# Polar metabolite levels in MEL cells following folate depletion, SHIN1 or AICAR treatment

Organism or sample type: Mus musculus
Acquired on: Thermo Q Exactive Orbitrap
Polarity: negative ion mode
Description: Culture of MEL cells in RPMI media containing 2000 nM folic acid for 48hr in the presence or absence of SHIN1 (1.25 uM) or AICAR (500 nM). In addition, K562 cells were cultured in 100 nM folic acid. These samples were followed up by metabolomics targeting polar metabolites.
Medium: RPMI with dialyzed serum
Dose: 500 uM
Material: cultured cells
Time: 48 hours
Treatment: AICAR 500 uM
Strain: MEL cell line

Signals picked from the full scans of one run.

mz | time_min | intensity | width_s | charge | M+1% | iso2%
646.615 | 1.88 | 5.1e5 | 32 | - | - | -
223.028 | 1.88 | 2.7e5 | 16 | - | - | -
249.153 | 1.88 | 1.4e5 | 7 | - | - | -
299.258 | 1.88 | 1.3e5 | 13 | - | - | -
751.551 | 1.88 | 1.0e5 | 37 | 1 | 64 | -
240.058 | 1.88 | 9.7e4 | 12 | - | - | -
788.550 | 1.88 | 8.4e4 | 29 | 1 | 39 | -
269.212 | 1.88 | 7.6e4 | 13 | - | - | -
726.546 | 1.88 | 7.4e4 | 79 | - | - | -
277.144 | 1.90 | 3.9e5 | 10 | 1 | 16 | -
168.989 | 1.90 | 2.8e5 | 7 | - | - | -
219.175 | 1.90 | 2.5e5 | 16 | 1 | 17 | -
599.320 | 1.90 | 2.2e5 | 20 | 1 | 39 | -
291.124 | 1.90 | 2.0e5 | 14 | 2 | 45 | -
299.201 | 1.90 | 1.5e5 | 12 | - | - | -
212.979 | 1.90 | 1.4e5 | 6 | - | - | -
621.306 | 1.90 | 1.2e5 | 17 | - | - | -
271.227 | 1.90 | 1.1e5 | 16 | - | - | -
213.186 | 1.90 | 8.5e4 | 10 | - | - | -
241.056 | 1.90 | 7.5e4 | 17 | - | - | -
235.137 | 1.90 | 7.3e4 | 7 | - | - | -
301.217 | 1.90 | 7.1e4 | 19 | - | - | -
293.176 | 1.93 | 9.0e5 | 48 | 1 | 18 | -
199.170 | 1.93 | 7.4e5 | 10 | 1 | 12 | -
309.025 | 1.93 | 5.6e5 | 9 | 1 | 14 | -
597.304 | 1.93 | 2.0e5 | 17 | 1 | 28 | -
236.096 | 1.93 | 1.3e5 | 9 | - | - | -
221.154 | 1.93 | 1.3e5 | 23 | - | - | -
221.131 | 1.93 | 7.2e4 | 6 | - | - | -
269.139 | 1.95 | 4.1e5 | 9 | 1 | 14 | -
407.083 | 1.95 | 1.8e5 | 10 | - | - | -
619.290 | 1.95 | 1.4e5 | 16 | 1 | 37 | -
193.090 | 1.95 | 1.2e5 | 9 | - | - | -
211.134 | 1.95 | 8.9e4 | 13 | - | - | -
267.160 | 1.95 | 8.6e4 | 10 | - | - | -
447.095 | 1.95 | 7.0e4 | 9 | - | - | -
185.154 | 1.97 | 4.3e5 | 10 | 1 | 12 | -
268.046 | 1.97 | 1.1e5 | 27 | - | - | -
239.096 | 1.97 | 8.8e4 | 7 | - | - | -
257.030 | 2.00 | 9.0e5 | 9 | 1 | 10 | -
282.207 | 2.00 | 3.3e5 | 10 | 1 | 18 | -
253.144 | 2.00 | 2.1e5 | 10 | - | - | -
435.095 | 2.00 | 1.7e5 | 13 | - | - | -
226.181 | 2.00 | 1.6e5 | 20 | - | - | -
464.314 | 2.00 | 7.6e4 | 17 | - | - | -
556.326 | 2.02 | 1.1e6 | 16 | 1 | 26 | 5
214.035 | 2.02 | 7.5e5 | 13 | 1 | 9 | -
254.030 | 2.02 | 4.8e5 | 9 | 1 | 11 | -
584.357 | 2.02 | 4.4e5 | 19 | 1 | 30 | -
582.341 | 2.02 | 4.3e5 | 17 | 1 | 28 | -
242.030 | 2.02 | 3.6e5 | 7 | - | - | -
273.025 | 2.02 | 2.0e5 | 12 | - | - | -
335.140 | 2.02 | 1.6e5 | 12 | - | - | -
282.025 | 2.02 | 1.4e5 | 9 | - | - | -
153.092 | 2.02 | 1.3e5 | 10 | - | - | -
436.283 | 2.02 | 1.3e5 | 14 | - | - | -
331.030 | 2.02 | 1.3e5 | 9 | - | - | -
478.293 | 2.02 | 1.1e5 | 19 | - | - | -
452.278 | 2.02 | 1.1e5 | 17 | - | - | -
673.483 | 2.02 | 1.1e5 | 83 | - | - | -
320.101 | 2.02 | 1.1e5 | 16 | - | - | -
268.191 | 2.02 | 8.6e4 | 10 | - | - | -
496.267 | 2.02 | 8.3e4 | 13 | - | - | -
333.593 | 2.02 | 7.9e4 | 14 | - | - | -
329.233 | 2.02 | 7.5e4 | 12 | - | - | -
281.059 | 2.02 | 7.4e4 | 10 | - | - | -
215.165 | 2.02 | 7.1e4 | 12 | - | - | -
166.040 | 2.05 | 6.0e5 | 7 | - | - | -
149.009 | 2.05 | 4.3e5 | 7 | - | - | -
263.140 | 2.05 | 2.1e5 | 10 | - | - | -
554.310 | 2.05 | 1.3e5 | 14 | - | - | -
435.251 | 2.05 | 1.1e5 | 19 | - | - | -
542.345 | 2.05 | 1.0e5 | 13 | - | - | -
481.246 | 2.05 | 9.9e4 | 33 | - | - | -
201.149 | 2.05 | 9.8e4 | 9 | - | - | -
322.213 | 2.05 | 8.8e4 | 10 | - | - | -
197.049 | 2.05 | 8.4e4 | 6 | - | - | -
377.072 | 2.05 | 7.4e4 | 12 | - | - | -
199.134 | 2.05 | 6.9e4 | 19 | - | - | -
243.014 | 2.07 | 8.8e5 | 7 | 1 | 10 | -
498.289 | 2.07 | 6.2e5 | 13 | 1 | 31 | -
316.031 | 2.07 | 2.3e5 | 9 | - | - | -
255.014 | 2.07 | 2.1e5 | 10 | - | - | -
409.236 | 2.07 | 1.8e5 | 16 | 1 | 23 | -
433.079 | 2.07 | 1.7e5 | 9 | - | - | -
155.108 | 2.07 | 1.6e5 | 17 | - | - | -
221.081 | 2.07 | 1.3e5 | 10 | - | - | -
282.073 | 2.07 | 1.1e5 | 13 | - | - | -
228.196 | 2.07 | 1.0e5 | 9 | - | - | -
481.749 | 2.07 | 1.0e5 | 26 | - | - | -
296.041 | 2.07 | 8.0e4 | 22 | - | - | -
717.529 | 2.07 | 7.3e4 | 58 | - | - | -
209.056 | 2.09 | 9.6e5 | 7 | - | - | -
289.101 | 2.09 | 4.8e5 | 7 | 1 | 12 | -
176.071 | 2.09 | 2.6e5 | 12 | - | - | -
281.041 | 2.09 | 2.5e5 | 9 | - | - | -
313.129 | 2.09 | 2.3e5 | 9 | - | - | -
273.061 | 2.09 | 2.2e5 | 9 | - | - | -
201.113 | 2.09 | 1.8e5 | 9 | - | - | -
807.598 | 2.09 | 1.5e5 | 63 | - | - | -
313.056 | 2.09 | 1.5e5 | 10 | - | - | -
763.564 | 2.09 | 1.4e5 | 36 | 1 | 38 | -
251.030 | 2.09 | 1.1e5 | 22 | - | - | -
177.092 | 2.09 | 9.9e4 | 12 | - | - | -
528.293 | 2.09 | 9.4e4 | 12 | - | - | -
397.236 | 2.09 | 9.4e4 | 13 | - | - | -
169.123 | 2.09 | 9.1e4 | 17 | - | - | -
229.046 | 2.09 | 8.6e4 | 6 | - | - | -
451.090 | 2.09 | 8.1e4 | 12 | - | - | -
411.068 | 2.09 | 8.0e4 | 7 | - | - | -
168.030 | 2.12 | 1.1e6 | 9 | 1 | 9 | -
285.025 | 2.12 | 7.7e5 | 10 | 1 | 14 | -
210.040 | 2.12 | 5.0e5 | 14 | - | - | -
174.040 | 2.12 | 3.8e5 | 7 | - | - | -
114.019 | 2.12 | 3.0e5 | 9 | - | - | -
211.024 | 2.12 | 2.6e5 | 12 | - | - | -
125.012 | 2.12 | 2.4e5 | 7 | - | - | -
98.996 | 2.12 | 1.3e5 | 7 | - | - | -
832.609 | 2.12 | 9.2e4 | 59 | 1 | 45 | -
434.095 | 2.12 | 8.5e4 | 12 | - | - | -
187.134 | 2.12 | 7.1e4 | 16 | - | - | -
270.061 | 2.14 | 4.2e5 | 14 | - | - | -
240.160 | 2.14 | 3.2e5 | 10 | 1 | 16 | -
700.531 | 2.14 | 2.0e5 | 65 | 1 | 46 | -
309.183 | 2.14 | 1.5e5 | 13 | - | - | -
353.209 | 2.14 | 1.3e5 | 13 | - | - | -
230.066 | 2.14 | 1.2e5 | 12 | - | - | -
402.067 | 2.14 | 8.1e4 | 13 | - | - | -
373.041 | 2.14 | 7.7e4 | 9 | - | - | -
72.993 | 2.17 | 9.4e5 | 7 | - | - | -
370.108 | 2.17 | 8.0e5 | 9 | 1 | 15 | -
133.014 | 2.17 | 7.3e5 | 7 | - | - | -
229.134 | 2.17 | 6.3e5 | 9 | 1 | 15 | -
319.118 | 2.17 | 5.9e5 | 9 | 1 | 19 | -
227.019 | 2.17 | 4.5e5 | 9 | - | - | -
238.035 | 2.17 | 3.8e5 | 9 | - | - | -
423.094 | 2.17 | 3.0e5 | 10 | - | - | -
141.092 | 2.17 | 3.0e5 | 11 | - | - | -
465.105 | 2.17 | 2.7e5 | 9 | - | - | -
239.103 | 2.17 | 2.5e5 | 9 | - | - | -
343.088 | 2.17 | 2.5e5 | 7 | - | - | -
283.191 | 2.17 | 2.4e5 | 13 | - | - | -
233.093 | 2.17 | 1.8e5 | 7 | - | - | -
329.094 | 2.17 | 1.7e5 | 7 | - | - | -
716.526 | 2.17 | 1.6e5 | 56 | - | - | -
305.051 | 2.17 | 1.3e5 | 14 | - | - | -
195.102 | 2.17 | 1.1e5 | 7 | - | - | -
345.085 | 2.17 | 9.7e4 | 7 | - | - | -
341.281 | 2.17 | 9.6e4 | 9 | - | - | -
246.120 | 2.17 | 9.3e4 | 6 | - | - | -
464.109 | 2.17 | 9.3e4 | 7 | - | - | -
276.072 | 2.17 | 8.9e4 | 14 | - | - | -
258.028 | 2.17 | 8.5e4 | 7 | - | - | -
391.052 | 2.17 | 8.1e4 | 9 | - | - | -
871.658 | 2.17 | 7.1e4 | 69 | - | - | -
173.009 | 2.19 | 1.1e6 | 7 | - | - | -
225.051 | 2.19 | 7.7e5 | 7 | - | - | -
448.306 | 2.19 | 7.0e5 | 10 | 1 | 29 | -
515.084 | 2.19 | 5.2e5 | 9 | 1 | 27 | -
203.019 | 2.19 | 4.9e5 | 13 | - | - | -
314.015 | 2.19 | 2.2e5 | 9 | - | - | -
166.014 | 2.19 | 2.2e5 | 13 | - | - | -
275.040 | 2.19 | 2.2e5 | 10 | - | - | -
131.035 | 2.19 | 2.1e5 | 9 | - | - | -
593.062 | 2.19 | 1.7e5 | 7 | - | - | -
514.088 | 2.19 | 1.5e5 | 7 | - | - | -
113.061 | 2.19 | 1.4e5 | 11 | - | - | -
328.067 | 2.19 | 1.4e5 | 27 | - | - | -
151.113 | 2.19 | 1.3e5 | 7 | - | - | -
266.030 | 2.19 | 1.2e5 | 10 | - | - | -
347.062 | 2.19 | 1.2e5 | 11 | - | - | -
185.118 | 2.19 | 1.1e5 | 14 | - | - | -
400.088 | 2.19 | 8.1e4 | 9 | - | - | -
228.051 | 2.21 | 1.0e6 | 7 | 1 | 13 | -
187.007 | 2.21 | 9.0e5 | 7 | - | - | -
264.998 | 2.21 | 8.6e5 | 9 | 1 | 13 | -
265.157 | 2.21 | 3.8e5 | 10 | - | - | -
249.160 | 2.21 | 3.3e5 | 9 | - | - | -
481.100 | 2.21 | 2.3e5 | 9 | - | - | -
284.041 | 2.21 | 1.8e5 | 11 | - | - | -
607.115 | 2.21 | 1.7e5 | 9 | - | - | -
136.040 | 2.21 | 1.6e5 | 9 | - | - | -
331.067 | 2.21 | 1.6e5 | 11 | - | - | -
233.030 | 2.21 | 1.5e5 | 7 | - | - | -
709.612 | 2.21 | 1.2e5 | 22 | - | - | -
283.045 | 2.24 | 8.0e5 | 7 | 1 | 11 | -
453.105 | 2.24 | 7.0e5 | 7 | 1 | 24 | -
196.025 | 2.24 | 6.6e5 | 11 | - | - | -
113.012 | 2.24 | 5.0e5 | 7 | - | - | -
171.102 | 2.24 | 4.6e5 | 9 | - | - | -
111.045 | 2.24 | 3.0e5 | 7 | - | - | -
806.594 | 2.24 | 2.9e5 | 78 | - | - | -
228.160 | 2.24 | 2.5e5 | 6 | - | - | -
482.253 | 2.24 | 2.0e5 | 26 | 2 | 57 | -
308.234 | 2.24 | 1.8e5 | 9 | - | - | -
452.109 | 2.24 | 1.7e5 | 7 | - | - | -
225.003 | 2.24 | 1.6e5 | 9 | - | - | -
237.040 | 2.24 | 1.6e5 | 6 | - | - | -
348.057 | 2.24 | 1.6e5 | 6 | - | - | -
218.066 | 2.24 | 1.5e5 | 7 | - | - | -
